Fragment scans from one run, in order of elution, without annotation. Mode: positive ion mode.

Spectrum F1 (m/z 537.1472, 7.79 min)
207.031 20
213.130 19
221.078 15
223.061 47
224.060 15
225.018 28
225.043 78
227.031 17
267.001 30
267.998 17
269.005 16
281.048 17
285.010 100
286.999 22
288.069 14
299.058 65
300.067 19
301.057 42
303.013 23
329.080 15
355.062 59
356.074 43

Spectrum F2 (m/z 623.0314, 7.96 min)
125.994 9
267.942 9
289.943 11
290.925 7
291.937 7
331.952 8
349.961 7
351.960 10
354.933 7
373.959 6
393.965 31
413.970 13
415.967 22
455.988 18
457.981 7
475.992 24
477.987 48
494.002 8
540.004 100
540.997 16
558.012 41
623.036 63

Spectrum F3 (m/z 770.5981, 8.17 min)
168.066 13
169.080 14
176.080 7
184.073 100
185.073 25
186.081 10
195.004 17
317.089 10
328.961 7
389.216 8
410.754 8
422.909 8
426.183 9
487.697 8
501.343 12
535.476 8
537.310 9
604.961 8
687.455 7
707.283 8
729.967 10
770.599 12

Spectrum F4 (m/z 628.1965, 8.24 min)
149.046 13
207.030 7
223.063 74
224.065 8
225.043 44
226.040 23
266.999 34
281.048 33
285.011 60
287.015 8
299.061 96
300.059 19
355.069 100
356.067 45
357.074 21
358.072 13
359.026 25
360.026 10
371.100 21
373.091 10
429.088 11
431.084 11

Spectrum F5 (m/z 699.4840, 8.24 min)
152.083 17
209.121 14
216.100 16
251.217 12
284.815 14
329.249 10
385.205 13
418.178 11
460.991 11
470.387 16
488.307 14
521.424 14
573.445 14
594.887 11
601.507 11
633.146 13
655.146 18
658.056 14
686.927 11
697.388 12
697.617 18
699.478 100

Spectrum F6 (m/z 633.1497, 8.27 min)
223.062 7
225.041 5
225.060 6
226.041 3
227.041 4
268.994 5
283.048 3
285.009 6
286.013 4
287.009 6
299.060 6
300.059 3
301.062 6
343.010 3
355.069 5
356.070 8
357.069 15
358.071 10
359.065 3
361.026 4
373.100 3
633.155 100

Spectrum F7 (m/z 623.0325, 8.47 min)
229.918 6
267.953 6
269.936 4
270.979 5
331.955 10
349.961 6
351.960 7
353.953 5
373.970 4
393.968 23
395.971 5
413.971 22
415.970 14
455.991 17
457.983 7
475.999 22
476.987 6
477.988 40
540.006 90
541.011 9
558.014 32
623.032 100

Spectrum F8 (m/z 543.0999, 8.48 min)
108.097 18
204.922 11
206.989 15
207.034 16
223.069 18
225.051 22
225.082 11
234.093 15
257.256 13
347.062 12
402.341 6
407.086 6
487.164 8
543.100 100

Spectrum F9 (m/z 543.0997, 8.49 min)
160.017 17
181.945 12
190.909 12
191.088 9
204.054 12
216.923 8
225.058 12
243.060 13
300.073 11
301.054 6
324.810 9
343.126 6
383.333 9
485.104 10
528.382 8
540.290 8
541.242 10
541.559 4
543.101 100

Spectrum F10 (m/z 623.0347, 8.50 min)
191.956 6
269.939 8
271.938 6
291.937 6
329.959 6
331.955 12
333.950 6
351.958 6
393.967 32
395.969 10
411.974 6
413.980 18
415.978 8
416.959 6
455.988 33
457.988 9
475.993 32
477.987 40
540.011 76
541.014 13
558.020 31
623.035 100

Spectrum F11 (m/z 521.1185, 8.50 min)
124.017 15
149.044 18
207.033 37
223.064 59
224.064 35
225.042 100
226.052 27
248.993 12
265.019 13
266.063 12
281.049 33
282.058 19
283.029 11
299.061 67
300.065 13
301.051 15
341.026 16
344.983 12
361.190 18
400.979 12
401.980 18
519.356 11

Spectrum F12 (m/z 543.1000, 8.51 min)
104.965 1
161.888 2
225.039 3
226.973 2
227.045 5
281.045 1
299.074 2
300.073 1
301.054 2
311.298 2
315.086 3
405.256 2
405.953 2
413.035 2
431.237 2
462.201 1
483.385 2
515.149 2
534.643 1
541.303 2
543.102 100

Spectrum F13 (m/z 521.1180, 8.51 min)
147.067 6
149.043 13
167.058 7
207.034 42
208.034 16
223.064 55
224.064 15
225.042 100
226.047 17
243.080 6
281.050 65
282.052 24
283.041 12
299.059 71
300.058 16
301.056 9
326.960 9
327.968 8
341.020 8
344.969 11
359.029 8
418.988 9

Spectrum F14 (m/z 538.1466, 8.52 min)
167.066 16
207.033 42
208.034 26
223.063 100
224.061 14
225.040 99
225.981 12
226.049 11
227.022 23
281.051 54
282.054 39
282.281 13
299.061 90
300.063 53
301.054 13
322.080 14
325.814 12
344.972 20
352.803 13
402.934 14
418.986 13
497.285 13

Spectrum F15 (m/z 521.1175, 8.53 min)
147.069 27
167.059 13
191.002 11
207.033 42
221.090 15
223.063 56
224.075 9
225.042 60
226.044 28
227.034 18
239.094 14
281.050 76
282.048 14
283.036 13
299.065 100
300.063 36
301.065 31
326.970 14
344.972 9
400.987 17
401.987 11
419.001 16

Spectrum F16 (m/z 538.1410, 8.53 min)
149.044 21
167.055 12
206.792 12
207.038 16
223.063 100
224.061 43
225.046 35
281.051 98
282.050 28
282.276 45
299.058 69
300.017 18
300.072 17
318.949 17
326.961 14
341.026 16
359.018 13
402.985 19
415.021 19
418.992 17
420.001 13
503.101 40

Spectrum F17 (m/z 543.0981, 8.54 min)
111.121 8
159.114 8
168.054 7
169.011 7
257.227 8
282.046 6
283.047 7
295.121 5
299.074 12
301.052 7
302.821 5
303.051 9
313.339 7
343.215 7
394.326 7
401.185 5
403.993 7
428.267 5
459.260 8
492.419 3
540.535 6
543.095 100

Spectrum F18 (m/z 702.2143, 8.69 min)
223.063 46
224.063 8
225.042 22
267.001 8
281.053 18
285.008 28
286.007 8
297.081 7
299.061 39
300.063 11
301.062 8
341.018 33
343.015 7
355.070 100
356.071 29
357.069 25
359.028 37
360.027 16
361.026 8
371.101 24
429.090 25
430.083 13

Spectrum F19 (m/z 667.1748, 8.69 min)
147.068 13
149.044 31
221.084 30
222.090 12
225.042 39
239.095 41
266.999 18
281.053 17
285.011 31
299.060 21
300.068 14
341.019 96
342.016 29
343.005 12
355.068 32
356.070 15
359.030 100
360.031 49
361.025 12
400.986 17
418.997 11
429.094 19

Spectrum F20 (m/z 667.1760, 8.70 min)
147.066 17
149.043 16
167.055 28
207.035 25
221.085 17
223.074 10
225.041 39
226.042 12
239.092 34
266.998 14
281.052 18
285.002 27
324.985 14
341.017 100
342.016 19
343.013 24
355.066 35
359.026 97
360.026 41
361.025 23
400.981 13
429.088 29

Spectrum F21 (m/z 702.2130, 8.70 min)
167.056 8
223.062 35
224.060 6
225.043 16
266.997 11
281.050 14
282.050 8
285.008 28
286.011 7
297.081 10
299.061 41
341.019 20
342.021 6
355.069 100
356.071 24
357.068 18
359.026 29
360.028 6
371.103 13
372.101 7
429.088 18
445.118 6

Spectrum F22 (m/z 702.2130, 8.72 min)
149.046 9
223.064 42
224.065 7
225.043 29
266.995 8
281.052 23
282.052 6
285.014 11
287.012 6
299.065 20
300.064 15
301.056 9
341.021 27
355.070 100
356.071 23
357.023 6
357.074 11
359.026 43
371.101 23
429.088 16
430.097 6
698.453 7

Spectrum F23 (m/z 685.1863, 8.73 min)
147.061 31
170.064 27
207.030 25
223.059 89
224.059 28
225.055 41
239.092 34
267.000 64
285.010 84
299.061 77
300.055 25
341.015 93
342.016 28
343.035 22
355.070 100
356.084 37
357.071 30
359.025 66
360.030 39
429.096 50
430.098 23
683.351 27

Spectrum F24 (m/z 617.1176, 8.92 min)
186.132 2
197.078 2
224.060 3
226.042 4
227.038 5
228.037 4
261.178 2
262.991 2
266.997 3
270.993 3
281.054 2
282.055 4
283.049 6
285.000 2
286.997 2
291.121 2
299.063 3
301.051 2
302.075 2
303.051 3
357.072 7
617.114 100

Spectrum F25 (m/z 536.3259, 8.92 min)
118.069 13
167.109 15
200.968 10
217.885 21
253.042 95
277.161 12
282.277 14
284.997 14
290.791 10
309.100 100
310.104 15
319.795 10
327.114 15
336.800 12
363.165 12
363.786 10
365.162 63
366.161 20
421.201 10
422.233 10
451.781 18
497.284 9

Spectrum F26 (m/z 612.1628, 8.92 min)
153.111 11
207.029 25
209.017 14
223.064 52
224.066 28
225.040 100
225.067 20
226.042 11
249.003 11
267.000 16
281.049 55
282.049 11
285.010 15
297.080 15
299.061 100
299.148 10
300.053 24
301.053 38
355.064 58
356.068 22
357.067 11
371.103 11

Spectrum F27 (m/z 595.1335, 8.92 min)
162.898 8
190.897 7
191.007 7
208.034 10
223.061 45
224.063 15
224.087 7
225.040 36
226.037 12
239.090 7
265.013 9
266.997 14
281.052 59
282.047 35
283.047 12
285.001 18
298.079 10
299.062 100
301.052 25
355.068 28
356.066 17
357.065 19

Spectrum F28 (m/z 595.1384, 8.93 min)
149.040 10
151.040 7
223.062 39
224.062 5
225.043 34
226.040 5
242.128 5
265.032 6
266.998 11
281.048 58
282.048 27
283.034 16
285.009 33
286.012 11
297.085 5
299.061 100
300.063 22
301.048 9
344.969 7
355.069 62
356.072 20
357.060 7

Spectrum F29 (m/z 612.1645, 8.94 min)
158.958 9
190.912 11
207.015 14
208.034 9
223.060 90
224.058 12
225.010 10
225.039 59
226.043 32
268.003 11
281.048 33
282.059 20
285.005 57
297.088 11
299.059 100
300.061 19
301.057 12
310.315 10
355.067 90
356.067 34
357.063 50
608.740 10

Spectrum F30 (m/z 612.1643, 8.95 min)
207.030 11
223.062 59
224.061 19
225.040 37
226.042 14
267.002 9
267.984 7
281.049 40
282.048 9
282.067 8
283.040 15
285.018 15
297.086 9
298.079 9
299.059 100
300.063 24
301.053 7
355.069 69
356.066 15
357.067 12
373.085 7
400.986 8

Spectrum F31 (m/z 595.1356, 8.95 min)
147.065 10
167.053 20
207.031 23
217.100 9
223.064 78
224.065 17
225.045 68
226.044 13
227.023 18
266.999 18
281.048 59
282.050 20
283.043 13
285.006 18
297.083 26
299.062 100
300.064 48
301.066 18
310.304 15
355.071 90
356.069 31
357.070 11

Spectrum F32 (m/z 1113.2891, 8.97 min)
167.055 43
207.033 19
221.086 41
225.049 36
239.099 68
240.095 35
241.093 26
281.050 53
295.103 23
299.061 61
301.058 20
341.016 23
355.067 100
356.069 66
357.067 24
358.067 22
361.032 20
369.112 26
415.038 22
429.087 54
430.086 23
503.098 22

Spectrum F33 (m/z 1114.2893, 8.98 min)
149.041 15
167.052 21
221.084 41
225.041 35
239.093 84
241.090 17
266.997 23
285.010 17
299.060 74
301.062 16
341.015 24
355.030 15
355.073 100
356.069 24
357.061 26
359.027 30
360.029 28
415.042 39
429.088 72
430.098 17
431.086 25
504.119 15

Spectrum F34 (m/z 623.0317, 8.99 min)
125.992 6
288.933 7
289.941 6
311.948 5
331.950 13
351.959 11
352.954 7
373.967 6
393.976 24
395.973 5
411.974 5
413.983 12
415.968 13
455.983 23
457.982 7
475.992 35
477.992 31
478.984 7
540.010 88
541.010 16
558.020 29
623.031 100

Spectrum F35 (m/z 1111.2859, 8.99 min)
147.063 17
149.049 13
152.049 10
167.052 17
221.086 21
225.040 24
239.091 37
281.048 45
295.099 24
296.116 10
299.061 54
301.064 13
341.014 25
355.071 100
356.072 27
358.987 10
359.033 19
400.993 14
415.034 18
429.085 70
430.091 59
503.095 10

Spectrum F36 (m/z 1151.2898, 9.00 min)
167.100 41
239.088 41
285.003 31
297.081 49
299.054 71
301.060 68
341.021 33
355.063 92
356.060 53
357.055 38
360.016 46
371.106 73
372.102 66
373.095 33
374.105 45
429.075 46
430.086 38
431.087 90
445.117 55
503.103 31
643.059 43
1151.276 100

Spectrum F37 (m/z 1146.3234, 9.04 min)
149.045 20
221.090 21
273.126 19
299.049 37
300.058 17
341.015 40
355.071 50
356.070 50
357.062 17
358.064 19
371.105 100
372.104 29
373.101 16
392.225 15
415.026 24
429.090 32
430.095 17
431.088 16
432.083 22
445.119 15
446.120 31
503.088 18

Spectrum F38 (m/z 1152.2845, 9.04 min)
202.091 18
281.059 14
282.074 14
299.054 24
300.073 17
301.066 14
329.178 14
355.034 25
355.070 23
356.068 33
357.071 27
358.074 16
359.030 32
371.097 42
373.100 17
375.085 21
377.113 15
429.087 45
431.095 23
445.110 17
481.983 15
1152.274 100

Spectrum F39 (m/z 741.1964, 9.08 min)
147.062 11
149.044 37
167.057 37
221.084 16
225.039 29
239.094 32
281.047 63
282.047 16
285.010 18
299.060 100
300.061 20
301.058 19
326.967 14
341.017 32
344.983 18
355.072 29
356.069 15
359.026 42
360.029 16
361.017 11
415.037 30
429.086 15

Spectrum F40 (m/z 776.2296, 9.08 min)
147.067 6
149.048 6
223.061 24
224.064 8
225.042 13
267.000 7
281.053 12
285.003 8
286.007 6
299.061 28
301.064 10
341.014 11
342.018 6
355.069 100
356.068 23
357.066 24
359.026 26
361.022 6
371.101 18
372.103 11
415.035 6
429.086 20

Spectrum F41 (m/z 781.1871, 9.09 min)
149.045 4
223.060 8
224.064 4
225.058 6
283.052 3
285.010 3
286.010 5
299.062 5
300.060 7
301.063 7
341.016 4
355.066 19
356.069 11
357.067 17
358.074 7
359.026 6
360.028 5
371.097 4
372.100 3
373.098 3
431.089 4
781.184 100

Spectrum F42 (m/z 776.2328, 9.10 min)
149.044 8
167.053 9
223.063 32
225.044 10
267.000 15
281.048 20
285.009 21
286.009 10
297.083 13
299.062 46
300.067 10
341.018 16
355.069 100
356.069 32
357.068 19
359.026 37
360.028 13
371.098 17
372.100 8
373.092 8
429.090 16
430.088 9

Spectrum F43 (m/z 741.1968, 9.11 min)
147.064 23
149.045 53
167.053 55
207.031 13
221.083 18
225.042 35
239.093 54
267.000 13
281.051 42
282.054 12
286.008 11
299.060 100
300.059 24
301.060 16
326.962 16
341.019 21
342.015 12
344.979 18
355.072 16
359.026 44
360.030 18
415.035 24

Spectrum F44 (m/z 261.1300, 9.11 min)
133.958 16
177.131 13
189.126 13
218.169 9
261.128 100

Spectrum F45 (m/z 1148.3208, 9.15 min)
191.894 10
221.090 14
281.051 18
297.077 13
299.060 21
341.017 18
342.015 21
355.068 100
356.067 41
357.070 13
359.024 21
360.037 11
371.103 55
372.108 19
373.100 11
429.086 25
430.095 29
431.089 11
445.121 13
447.111 14
447.140 14
577.130 10

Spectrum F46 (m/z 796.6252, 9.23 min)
153.060 8
156.981 8
166.057 5
184.071 100
185.074 14
190.901 5
190.936 6
191.904 13
192.057 5
196.072 8
225.126 7
262.877 8
282.801 5
315.176 9
363.184 5
420.971 4
427.901 6
609.033 5
631.083 5
752.229 5
776.342 8
794.505 5

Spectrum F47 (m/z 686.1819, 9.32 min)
149.043 13
167.053 18
207.033 17
223.060 73
225.040 25
266.996 31
268.999 12
281.049 40
285.006 28
297.083 15
299.061 71
300.059 31
301.062 9
341.019 17
355.068 100
356.066 38
357.066 18
359.029 21
360.029 11
371.095 13
429.080 20
431.090 10

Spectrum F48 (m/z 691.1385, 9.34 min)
168.925 4
190.901 5
223.062 4
224.064 4
225.053 7
226.035 4
266.997 4
268.999 4
283.050 6
285.014 5
287.008 4
299.056 11
300.056 8
301.056 8
341.028 4
343.034 4
355.063 7
356.078 7
357.064 8
358.061 4
431.083 4
691.135 100

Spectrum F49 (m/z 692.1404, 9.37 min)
148.002 14
173.017 14
174.117 12
181.948 13
187.045 12
190.901 47
193.121 14
223.061 18
225.049 23
285.125 12
300.071 12
301.057 33
311.121 13
343.013 18
347.266 13
357.064 26
376.082 14
410.230 15
432.094 14
598.770 13
606.263 15
692.141 100

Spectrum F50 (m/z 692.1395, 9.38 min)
127.072 12
146.917 17
148.013 13
150.011 16
151.111 18
164.923 12
190.905 65
226.042 16
267.023 13
301.052 12
355.082 15
355.130 14
376.245 12
406.201 13
410.223 19
412.244 12
432.231 14
445.249 14
449.051 16
548.469 12
643.015 14
692.135 100

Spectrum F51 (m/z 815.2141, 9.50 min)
149.045 28
167.056 16
221.085 22
222.078 8
225.043 18
239.092 37
240.098 10
241.090 10
267.007 7
281.049 32
282.052 7
285.010 21
299.062 56
300.067 19
341.016 24
344.975 9
355.068 100
356.072 46
357.073 19
359.032 10
400.984 8
415.036 15

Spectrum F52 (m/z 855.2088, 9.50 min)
149.043 7
223.066 5
227.059 6
281.042 5
285.010 8
299.067 8
300.061 4
326.972 4
343.017 6
355.071 14
356.081 15
357.065 13
358.061 6
359.030 11
361.024 7
371.099 13
372.107 6
374.098 4
399.018 5
430.081 8
432.080 6
855.201 100

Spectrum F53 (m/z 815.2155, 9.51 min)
147.067 7
149.041 7
167.054 9
221.084 15
225.040 13
239.094 44
240.096 9
281.048 31
285.004 6
299.059 50
300.059 15
341.016 10
344.973 9
355.065 100
356.064 23
357.064 12
359.035 12
400.984 7
415.030 15
416.031 11
418.998 9
429.085 9

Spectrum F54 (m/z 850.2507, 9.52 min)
223.063 27
225.036 11
281.050 21
285.010 20
297.077 9
299.063 18
300.057 11
341.021 14
355.067 100
356.071 24
357.067 17
359.027 33
360.033 13
371.098 19
372.107 20
373.102 8
374.072 10
429.092 32
430.097 9
445.121 11
464.245 7
503.109 7

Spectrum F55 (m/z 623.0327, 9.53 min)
186.963 7
287.948 5
288.995 4
289.939 8
291.933 6
331.958 6
349.970 5
351.960 8
352.945 6
393.963 15
395.969 6
413.987 15
415.965 15
416.971 5
455.987 22
457.981 7
475.992 18
477.993 35
540.004 79
541.012 10
558.018 27
623.029 100

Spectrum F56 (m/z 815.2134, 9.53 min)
149.046 34
167.056 55
207.033 16
221.085 28
225.039 38
239.096 59
240.096 27
241.090 16
266.996 22
281.051 38
285.008 22
286.014 18
299.060 81
300.065 25
355.072 100
356.063 27
357.059 23
358.062 18
359.030 30
360.015 25
415.042 36
416.044 29

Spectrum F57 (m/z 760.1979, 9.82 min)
126.015 14
149.039 27
223.063 44
225.044 59
281.051 51
285.009 25
297.082 21
299.063 57
300.063 19
301.065 25
302.061 17
341.013 15
355.071 100
356.073 17
358.074 18
359.029 36
371.097 39
373.082 19
376.926 14
429.090 17
430.094 27
757.494 16

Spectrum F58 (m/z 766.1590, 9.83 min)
149.044 19
184.066 43
185.084 19
225.062 14
227.128 14
231.058 15
233.112 15
267.013 18
267.080 28
287.010 14
300.063 14
355.085 16
356.067 19
361.014 22
417.030 15
429.107 15
430.088 22
451.989 14
679.459 16
682.981 19
705.367 19
766.165 100

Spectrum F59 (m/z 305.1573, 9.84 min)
150.953 5
162.834 9
185.891 12
190.965 18
210.880 23
217.892 11
217.908 12
218.883 14
220.910 19
230.801 11
234.891 14
235.896 10
239.910 11
244.894 14
246.881 14
247.885 14
249.226 11
251.907 10
253.917 16
266.056 11
271.915 13
305.157 100

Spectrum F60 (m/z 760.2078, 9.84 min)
174.972 14
223.069 78
225.040 38
239.091 18
299.070 27
305.137 16
317.070 16
341.015 23
355.071 100
356.108 20
357.068 35
359.039 27
371.095 14
374.075 16
415.039 16
430.092 20
436.756 14
479.370 16
531.106 14
561.007 14
564.175 14
628.357 15

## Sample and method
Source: Oculina patagonica
MS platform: maXis
This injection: method: C18 reversed phase, ESI positive, maXis Q-TOF; setting: 20 °C; treatment: V. mediterranei alone in membrane; material: coral tissue
Data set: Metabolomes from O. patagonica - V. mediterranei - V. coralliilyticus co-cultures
